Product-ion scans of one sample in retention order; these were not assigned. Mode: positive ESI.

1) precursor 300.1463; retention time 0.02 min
- Intense: 283.290
- Moderate: 241.101	281.271
- Faint: 111.099	155.111	242.945

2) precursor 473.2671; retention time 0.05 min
- Intense: 412.959
- Moderate: 281.197	283.170	293.188	329.351	385.990	391.101	399.180	430.042	431.227

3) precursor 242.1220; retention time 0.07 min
- Intense: 207.217	225.272
- Moderate: 214.215
- Faint: 82.916	169.196	198.986

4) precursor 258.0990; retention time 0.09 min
- Intense: 258.098
- Faint: 105.027	130.017	167.116	172.082	183.024	194.024	209.866	246.945	253.057

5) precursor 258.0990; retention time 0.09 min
- Intense: 129.053	240.324
- Moderate: 170.084	199.244
- Faint: 58.153	116.219	230.406

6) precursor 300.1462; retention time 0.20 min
- Intense: 282.212	283.169
- Moderate: 128.067	149.115	180.081	194.221	212.079	227.246
- Faint: 151.147	253.243

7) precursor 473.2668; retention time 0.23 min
- Intense: 181.170	195.103	341.309	355.237	385.378	389.077	390.874	417.487	439.199	455.125

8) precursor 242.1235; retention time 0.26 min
- Intense: 207.161	224.144
- Moderate: 116.115	199.090	225.180
- Faint: 58.053	88.047	95.114	197.167	214.261

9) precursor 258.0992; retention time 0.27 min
- Intense: 258.097
- Faint: 105.064	147.031

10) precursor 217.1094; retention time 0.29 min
- Intense: 155.115	173.174	199.074
- Faint: 111.044	158.067

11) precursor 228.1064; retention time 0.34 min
- Intense: 228.106
- Faint: 100.013	104.872	109.077	184.209

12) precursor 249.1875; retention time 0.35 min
- Intense: 161.082	176.188
- Moderate: 118.111	175.065
- Faint: 132.159	160.072	185.175	193.098	215.124

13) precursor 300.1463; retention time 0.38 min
- Intense: 268.182	268.875	283.299
- Moderate: 137.057	138.078	281.311
- Faint: 106.144	205.190	226.121	240.149

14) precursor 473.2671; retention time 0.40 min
- Intense: 133.125	281.329	313.289	325.179	367.210	375.014	448.028
- Moderate: 385.271	391.127	456.190

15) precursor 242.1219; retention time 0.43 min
- Intense: 224.250	225.287
- Moderate: 137.008	156.928
- Faint: 107.115	115.127	121.143	142.092	196.251

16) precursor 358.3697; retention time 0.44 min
- Intense: 124.142	134.141	136.092	215.245	245.154	258.171	265.317	284.328	315.135
- Moderate: 160.160

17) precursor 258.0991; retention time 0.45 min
- Intense: 258.097
- Faint: 99.880	183.783	190.244	217.058

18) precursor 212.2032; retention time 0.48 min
- Intense: 72.171	86.212	121.246	136.221	141.137	152.315	195.371
- Moderate: 102.118	112.196	178.442

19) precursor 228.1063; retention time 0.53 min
- Intense: 228.106
- Faint: 100.015	164.933	186.021	193.967	216.959

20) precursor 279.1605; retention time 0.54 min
- Intense: 205.099
- Moderate: 149.110	167.183	197.058	220.979	261.156
- Faint: 155.163	165.069	217.118	233.157

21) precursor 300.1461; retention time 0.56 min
- Intense: 282.339	283.320
- Moderate: 198.184	225.237	241.218	281.352
- Faint: 201.255	211.192	230.228	259.021

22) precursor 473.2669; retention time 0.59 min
- Intense: 255.202	313.225	341.343	366.404	388.224	397.291	416.183	437.069	455.272	456.470

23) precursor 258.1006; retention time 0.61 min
- Intense: 258.097
- Faint: 107.929	110.120

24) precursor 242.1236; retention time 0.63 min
- Intense: 224.257	225.182
- Moderate: 213.157	214.259
- Faint: 69.025	168.175	197.952	207.106	223.094

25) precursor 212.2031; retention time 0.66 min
- Intense: 141.107	152.141	153.159	195.224
- Moderate: 155.179	170.116
- Faint: 95.019	127.145	140.082	180.028

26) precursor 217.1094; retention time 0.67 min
- Intense: 111.083	155.126	173.140	199.083
- Faint: 114.140	129.995	181.100

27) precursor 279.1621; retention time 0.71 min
- Intense: 149.013	205.126	221.086	233.281	261.236
- Moderate: 137.176	163.115	262.190
- Faint: 209.226	244.086

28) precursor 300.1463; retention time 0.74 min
- Intense: 71.056	95.118	282.341
- Moderate: 151.112	212.039	225.071	243.224
- Faint: 75.072	157.120

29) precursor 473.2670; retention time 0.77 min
- Intense: 191.132	232.211	316.889	357.248	391.092	415.040	440.529	444.202	455.041	456.161

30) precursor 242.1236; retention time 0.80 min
- Intense: 182.173	224.248
- Moderate: 142.135	157.149	171.153	196.136	207.196	233.834
- Faint: 163.153	205.131

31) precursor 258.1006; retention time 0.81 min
- Intense: 258.097
- Faint: 161.878	210.245	242.967	256.220

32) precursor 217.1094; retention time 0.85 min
- Intense: 155.100	173.103	199.083
- Moderate: 83.099	129.048
- Faint: 144.987	157.190	157.953

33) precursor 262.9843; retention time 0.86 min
- Intense: 105.046	245.308
- Moderate: 131.942	191.148	205.065
- Faint: 181.104	189.170

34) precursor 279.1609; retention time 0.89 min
- Intense: 109.134	149.120	205.111	243.124
- Faint: 104.961	161.112	175.081	195.097

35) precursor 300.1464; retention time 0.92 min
- Intense: 242.093	283.283
- Moderate: 117.110	136.996	270.767
- Faint: 125.151	129.101	199.080	224.281	225.208

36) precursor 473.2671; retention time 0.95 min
- Intense: 197.066	269.261	286.151	369.342	388.013	395.302	406.102	455.364	456.316
- Moderate: 353.296

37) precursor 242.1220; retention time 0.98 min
- Intense: 224.242	225.202
- Moderate: 182.091	182.977
- Faint: 174.148	186.181	201.051	207.050	208.206	223.171

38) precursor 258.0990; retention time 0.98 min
- Intense: 258.097
- Faint: 151.983	161.068	168.219	223.843	239.998	249.226	255.961

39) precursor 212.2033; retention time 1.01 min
- Intense: 72.123	86.208	136.051	195.419
- Moderate: 148.106	166.254	179.327
- Faint: 84.258	150.177	152.218

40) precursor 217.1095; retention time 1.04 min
- Intense: 155.148	173.192	199.131
- Faint: 89.115	129.933	137.157	157.052	158.139

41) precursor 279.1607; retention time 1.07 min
- Intense: 101.021	111.082	122.930	141.051	144.172	161.147	197.034	220.971	243.047

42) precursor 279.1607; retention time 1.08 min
- Intense: 205.066
- Moderate: 121.092	148.983	221.063	223.035	243.209	261.134
- Faint: 139.165	219.023	251.185

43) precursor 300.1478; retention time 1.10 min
- Intense: 282.240	283.245
- Moderate: 102.032	243.076
- Faint: 117.047	169.151	209.186	256.178	257.304	258.144

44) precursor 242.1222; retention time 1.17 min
- Intense: 200.217	206.183	207.260	224.242
- Moderate: 81.111
- Faint: 125.114	156.851	189.187

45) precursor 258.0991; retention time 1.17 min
- Intense: 258.097
- Faint: 159.140	166.064	173.008

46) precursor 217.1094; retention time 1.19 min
- Intense: 217.108
- Moderate: 155.071	173.081
- Faint: 102.042	111.045

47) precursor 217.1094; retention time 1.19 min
- Intense: 155.101	173.186	199.201
- Moderate: 111.131
- Faint: 200.171

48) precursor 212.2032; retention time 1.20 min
- Intense: 136.157	179.211
- Moderate: 155.968	193.993
- Faint: 137.135	166.200	169.871

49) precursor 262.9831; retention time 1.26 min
- Intense: 104.954	123.116	128.984	186.240	221.174	245.237
- Moderate: 190.930	201.126	203.014	217.254

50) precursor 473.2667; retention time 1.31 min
- Intense: 315.272	332.819	388.100	391.128	400.917	413.438	414.155	428.282	455.377
- Moderate: 456.263

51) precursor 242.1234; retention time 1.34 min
- Intense: 224.220
- Moderate: 104.144	179.172	182.166	184.213
- Faint: 109.011	161.175	207.227

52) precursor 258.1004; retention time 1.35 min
- Intense: 258.098
- Faint: 100.883	103.921	132.043	133.960	139.838	178.051	216.773	242.049

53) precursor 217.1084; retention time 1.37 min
- Intense: 155.147	173.141	199.150
- Moderate: 128.845	175.174
- Faint: 143.190	157.017

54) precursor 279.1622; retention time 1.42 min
- Intense: 141.058	144.026	150.817	170.036	190.099	196.927	198.839	220.973	225.061	249.073

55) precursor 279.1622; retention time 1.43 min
- Intense: 148.999	205.080	261.227
- Moderate: 57.081	94.988	166.999	181.165	204.245	220.998	223.189

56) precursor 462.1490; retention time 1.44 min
- Intense: 444.489	445.249
- Moderate: 443.443
- Faint: 331.189	371.788	397.444	404.366	405.324	418.282	424.320

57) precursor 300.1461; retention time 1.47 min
- Intense: 268.314	282.339	283.346
- Faint: 156.160	215.026	240.093	242.104	265.287	272.000	273.280

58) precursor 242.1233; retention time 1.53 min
- Intense: 207.228	224.193
- Moderate: 124.140	137.144	159.984	225.230
- Faint: 82.944	86.028	136.160	186.159

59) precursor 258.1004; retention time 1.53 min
- Intense: 258.098
- Faint: 98.993	99.036	119.842	190.079	222.119	230.189

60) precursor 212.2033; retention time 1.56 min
- Intense: 124.081	134.093	153.124	155.191	156.188	184.159
- Moderate: 170.183
- Faint: 141.027

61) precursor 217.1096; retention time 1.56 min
- Intense: 155.069	173.121	199.201
- Moderate: 111.100	122.962	157.988	189.239
- Faint: 129.163	143.001	176.061

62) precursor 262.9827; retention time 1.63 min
- Intense: 105.021	133.088
- Moderate: 147.104	161.111

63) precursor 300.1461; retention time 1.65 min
- Intense: 282.309	283.230
- Moderate: 138.101	219.238	267.014
- Faint: 95.069	179.080	224.935	232.275	242.301

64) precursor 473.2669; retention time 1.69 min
- Intense: 124.069	279.110	357.055	371.147	399.990	413.147	414.931	417.126	455.264	464.804

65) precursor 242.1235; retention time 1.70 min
- Intense: 224.152	225.266
- Moderate: 205.203
- Faint: 59.959	100.030	169.124	181.119	189.204	199.970

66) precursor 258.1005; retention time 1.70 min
- Intense: 258.098
- Faint: 156.153	178.888	190.151	228.933	251.051	252.980

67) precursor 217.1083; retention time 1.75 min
- Intense: 155.068	173.150	199.146
- Moderate: 111.008	157.989
- Faint: 109.090	130.083	157.000	175.994

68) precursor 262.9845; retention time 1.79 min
- Intense: 105.109	245.302
- Moderate: 84.993	125.151	227.093
- Faint: 147.102	181.125

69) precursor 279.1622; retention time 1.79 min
- Intense: 103.036	133.854	163.804	190.100

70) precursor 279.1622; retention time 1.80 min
- Intense: 205.082	243.253	261.210
- Moderate: 125.119	221.130	251.253
- Faint: 95.094	219.102	252.306

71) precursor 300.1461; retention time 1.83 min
- Intense: 111.021	268.297
- Moderate: 59.078	182.050	199.167	207.254	227.280	273.268
- Faint: 239.301

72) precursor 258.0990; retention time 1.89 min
- Intense: 258.097
- Faint: 91.064	92.064	136.033	190.115	212.232	215.196	219.130

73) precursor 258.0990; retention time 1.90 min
- Intense: 240.130
- Moderate: 142.320	157.113
- Faint: 183.049

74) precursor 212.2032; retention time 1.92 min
- Intense: 72.244	86.118	136.251	140.256	152.419	194.178	195.291
- Moderate: 98.205	179.350	180.268

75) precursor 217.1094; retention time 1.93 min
- Intense: 155.057	173.084	199.150
- Faint: 58.986	129.132	161.104	171.207	190.153

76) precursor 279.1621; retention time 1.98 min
- Intense: 149.122	205.116	221.271	261.150
- Moderate: 166.945	207.110	219.030	223.203	233.147	242.925

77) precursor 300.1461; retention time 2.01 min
- Intense: 93.096	136.901	200.129	232.245	259.090	264.307	268.286	282.342	283.230
- Moderate: 85.065

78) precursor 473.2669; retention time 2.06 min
- Intense: 147.029	264.286	333.300	391.005	412.935	455.153
- Moderate: 267.160	354.996	415.076	456.335

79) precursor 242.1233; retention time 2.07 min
- Intense: 207.261	212.186	224.069	225.188
- Moderate: 182.210	214.264
- Faint: 102.100	166.031	183.144

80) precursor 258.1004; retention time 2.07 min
- Intense: 258.097
- Faint: 99.997	135.861	197.017

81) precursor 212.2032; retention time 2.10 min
- Intense: 136.078	138.123	152.133	194.204
- Moderate: 58.017	153.164

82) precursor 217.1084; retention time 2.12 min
- Intense: 217.108
- Moderate: 155.071	173.082
- Faint: 99.956	111.045

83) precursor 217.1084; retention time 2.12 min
- Intense: 155.147	173.085	199.135
- Moderate: 111.106	161.027	199.847
- Faint: 129.080	159.127	189.229

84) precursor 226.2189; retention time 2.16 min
- Intense: 86.118	150.159	166.168	193.218
- Moderate: 122.134	154.146	155.203	156.168	168.213
- Faint: 128.959

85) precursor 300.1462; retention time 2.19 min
- Intense: 268.296	283.291
- Moderate: 111.055	226.202	239.110	240.208	273.344
- Faint: 94.995	106.132

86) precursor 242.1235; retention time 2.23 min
- Intense: 207.217	224.223	225.232
- Moderate: 121.024	142.171	181.927	206.168
- Faint: 128.035	184.910	210.180

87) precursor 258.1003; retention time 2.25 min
- Intense: 258.098
- Faint: 115.857	142.157	147.017	194.931	207.905	218.278	251.211

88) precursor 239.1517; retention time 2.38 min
- Intense: 89.097	133.043	177.094
- Moderate: 221.129
- Faint: 102.133	151.182	193.248	195.127	207.157

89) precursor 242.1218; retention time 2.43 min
- Intense: 207.152	224.185	225.218
- Moderate: 156.190	182.221	200.124	209.854
- Faint: 133.982	183.938	206.233

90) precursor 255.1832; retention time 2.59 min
- Intense: 123.057	195.112	219.095
- Moderate: 71.084	155.091	181.160	186.928	197.114	209.152	223.120

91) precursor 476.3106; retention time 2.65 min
- Intense: 133.087
- Moderate: 115.057	159.083	177.113	327.799
- Faint: 203.111	271.142	299.998	369.925	397.748

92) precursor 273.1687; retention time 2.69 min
- Intense: 153.189	212.176	237.194	241.192	242.015
- Moderate: 141.077	171.167	211.016	245.861	256.266

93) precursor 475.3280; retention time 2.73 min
- Intense: 386.016	417.341	422.144	430.981	457.716
- Moderate: 187.016	245.981	334.247	414.890	467.568

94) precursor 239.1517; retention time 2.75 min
- Intense: 89.046	133.162
- Moderate: 177.105	207.207	221.120
- Faint: 151.083	181.134	197.213	204.155	222.069

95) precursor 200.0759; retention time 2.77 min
- Intense: 140.118	142.131	163.212	171.127
- Moderate: 141.079
- Faint: 138.083

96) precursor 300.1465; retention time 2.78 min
- Intense: 283.265
- Moderate: 198.189	212.061	267.259	268.293
- Faint: 199.220	227.275	256.058	265.231	282.273

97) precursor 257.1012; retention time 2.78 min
- Intense: 257.100
- Faint: 95.072	112.128	122.103	122.909	169.875	172.956	203.179	219.935	230.014

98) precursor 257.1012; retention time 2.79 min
- Intense: 230.103
- Moderate: 101.122	187.202	224.266
- Faint: 137.945	141.073	197.031	243.847

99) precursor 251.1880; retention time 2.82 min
- Intense: 128.954
- Moderate: 135.045
- Faint: 113.840	117.091	152.888	164.804	198.097	205.137	232.893	246.130

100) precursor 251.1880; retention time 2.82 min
- Intense: 59.043	117.132	128.918	175.226	193.236	233.224
- Faint: 161.138	176.193	187.844	205.928

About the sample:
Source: Homo sapiens
Acquired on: LTQ Orbitrap Velos
Preparation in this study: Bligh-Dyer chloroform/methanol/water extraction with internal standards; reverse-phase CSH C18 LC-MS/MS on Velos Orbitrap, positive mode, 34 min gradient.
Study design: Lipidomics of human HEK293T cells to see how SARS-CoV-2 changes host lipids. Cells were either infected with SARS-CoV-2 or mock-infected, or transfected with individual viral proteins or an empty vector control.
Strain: HEK293T
Time: 48 h
Treatment: viral protein orf9c plasmid
Material: cells
Project: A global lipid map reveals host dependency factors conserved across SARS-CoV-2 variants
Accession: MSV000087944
